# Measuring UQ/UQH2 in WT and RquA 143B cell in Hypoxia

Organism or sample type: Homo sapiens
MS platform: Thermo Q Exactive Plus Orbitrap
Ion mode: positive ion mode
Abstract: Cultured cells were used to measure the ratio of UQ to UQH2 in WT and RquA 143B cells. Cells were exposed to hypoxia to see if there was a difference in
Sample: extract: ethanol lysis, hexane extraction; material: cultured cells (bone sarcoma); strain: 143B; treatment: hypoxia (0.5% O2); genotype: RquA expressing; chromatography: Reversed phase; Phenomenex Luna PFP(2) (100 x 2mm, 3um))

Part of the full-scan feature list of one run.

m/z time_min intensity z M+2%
809.066 9.76 9.3e4 - -
781.049 9.76 8.3e4 - -
801.056 9.76 8.2e4 - -
874.502 9.76 6.8e4 - -
664.502 9.76 6.2e4 - -
843.451 9.76 5.2e4 - -
631.559 9.76 5.0e4 - -
738.523 9.76 8.9e4 - -
869.685 9.76 5.4e4 - -
855.695 9.76 5.1e4 - -
614.622 9.76 1.7e5 1 -
842.710 9.76 1.3e5 - -
810.075 9.76 8.3e4 - -
809.080 9.76 7.4e4 - -
805.593 9.76 1.5e5 - -
846.485 9.76 9.0e4 - -
613.616 9.76 8.3e4 - -
855.487 9.76 6.2e4 - -
610.591 9.76 4.4e4 - -
752.040 9.76 3.8e4 - -
894.688 9.76 9.4e4 1 -
862.496 9.76 7.5e4 - -
785.030 9.76 7.4e4 - -
944.482 9.76 4.8e4 - -
800.066 9.76 4.3e4 - -
861.642 9.77 1.0e5 - -
798.044 9.77 7.6e4 - -
660.382 9.77 6.8e4 - -
890.517 9.77 6.7e4 - -
604.539 9.77 5.3e4 - -
792.031 9.77 4.9e4 - -
767.050 9.77 5.6e4 - -
797.055 9.77 5.5e4 - -
764.019 9.77 3.7e4 - -
861.481 9.77 6.1e4 - -
766.426 9.77 6.0e4 - -
748.253 9.77 4.6e4 - -
729.595 9.78 8.7e4 - -
607.512 9.78 8.2e4 - -
847.486 9.78 7.8e4 - -
